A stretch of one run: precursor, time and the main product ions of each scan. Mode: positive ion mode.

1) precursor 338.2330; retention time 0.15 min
59.0626=100,60.0653=14,60.0830=23,149.0260=5,213.0881=4,254.1479=5,254.1873=4,280.1683=4,296.9588=6,321.2116=5

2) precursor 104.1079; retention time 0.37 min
58.0662=28,59.0740=2,60.0818=34,104.1049=100

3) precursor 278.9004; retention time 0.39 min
114.8923=13,149.0228=100,205.0850=12,278.8987=5

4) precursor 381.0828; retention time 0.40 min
112.8963=17,114.8933=9,136.9389=3,156.0407=2,166.9504=4,206.9795=2,209.0139=2,222.9884=3,224.9884=2,246.7859=2,249.0346=2,268.8329=3,282.8795=4,282.9514=2,283.0055=4,283.0378=2,283.0940=15,283.1873=2,298.8452=3,298.8713=2,299.0054=6,306.9090=2,307.0789=1,307.1447=1,320.9908=12,321.0435=2,321.1021=4,381.0814=100

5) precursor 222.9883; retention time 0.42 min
93.0388=3,103.0067=1,105.0762=1,119.9264=1,120.0756=1,121.0271=1,122.9194=1,124.9232=2,138.9341=2,138.9443=1,139.0541=1,139.0675=1,140.9367=14,149.0223=23,165.0676=2,205.0907=2,222.9882=100

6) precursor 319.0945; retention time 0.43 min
112.8963=2,122.9230=2,136.9396=27,138.9383=41,218.9428=11,220.8991=2,220.9406=23,234.9180=3,236.9156=14,319.0983=100

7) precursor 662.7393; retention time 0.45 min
112.8965=26,114.8925=18,136.9398=25,270.8299=20,286.8017=15,292.8764=53,294.8708=36,308.8502=44,310.8519=23,316.9203=27,368.8622=31,384.8776=13,392.9094=29,425.1365=25,466.7811=49,466.8215=18,466.8666=20,504.9173=18,564.7070=14,564.7524=73,564.7744=42,564.8339=45,564.8861=42,564.9426=23,565.0165=14,602.6763=17,602.8847=13,662.7449=100

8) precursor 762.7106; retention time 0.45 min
136.9399=19,176.8739=15,195.9777=16,210.8669=15,237.9996=18,294.8757=16,310.8516=26,370.8542=31,392.8950=21,392.9193=24,422.9284=19,425.1335=25,425.1507=38,464.7922=16,484.7832=20,566.7366=22,566.7721=45,566.8350=29,577.5259=97,604.7726=22,664.7039=29,664.8094=55,664.9202=52,664.9825=38,665.0078=14,702.8922=15,702.9343=17,762.7083=100

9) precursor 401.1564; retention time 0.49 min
119.0515=6,136.9385=7,138.9383=6,176.8765=3,180.0520=2,202.9699=2,218.9462=2,220.9452=3,221.0421=3,234.9216=2,271.1003=3,302.9132=3,302.9460=5,303.1017=9,303.1268=4,303.1571=3,313.1368=2,316.9233=3,317.1194=2,319.0599=3,319.0786=2,319.1034=13,319.1254=7,327.1157=4,338.7867=2,340.8508=3,383.1657=3,401.1591=100

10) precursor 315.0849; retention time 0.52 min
59.0629=14,88.1118=4,102.1319=3,109.1051=2,123.1205=2,138.9350=1,139.0823=2,143.0881=1,147.1199=2,157.0869=1,185.1224=1,217.0921=2,217.1004=1,233.0317=2,234.1593=1,255.2244=2,261.2164=2,262.1811=1,269.1649=4,279.2157=5,297.1323=3,297.2003=4,297.2373=3,298.1401=1,298.1711=2,298.2010=5,298.2912=1,315.0883=100

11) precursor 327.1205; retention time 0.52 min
59.0627=3,80.9780=1,88.1137=1,98.9853=18,120.0805=2,123.0804=3,152.0610=2,153.0678=2,168.0621=1,174.9934=10,207.0930=1,209.1799=1,213.0455=2,215.0216=2,228.0911=1,233.0368=6,239.0817=2,250.1918=1,250.9997=12,253.0883=3,267.1304=1,274.0934=3,282.1835=2,309.2045=4,310.1652=3,310.2141=2,310.2378=4,327.1218=100

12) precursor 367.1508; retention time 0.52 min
72.0849=2,88.1142=13,89.1167=6,94.9518=1,136.9407=2,138.9417=2,163.0716=1,176.8780=1,196.1344=1,209.1044=1,237.1226=2,250.1762=1,269.1056=5,269.1347=2,280.0989=2,280.1624=2,284.0513=1,284.9781=3,285.0457=2,285.1475=3,307.0878=2,307.1302=1,307.1862=2,309.1635=3,322.3012=2,349.2334=1,350.2760=7,367.1526=100

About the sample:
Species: Homo sapiens
Treatment: oleic acid 200 uM
Medium: delipidated serum DMEM
Strain: HuH-7 Lok
Method: positive mode QTOF lipidomics
Material: cultured hepatoma cells
Genotype: GCKR wild-type overexpression
Time: 24 h
Data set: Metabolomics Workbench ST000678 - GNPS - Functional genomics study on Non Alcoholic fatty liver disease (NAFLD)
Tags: Metabolomics Workbench, ST000678, MS analysis
Accession: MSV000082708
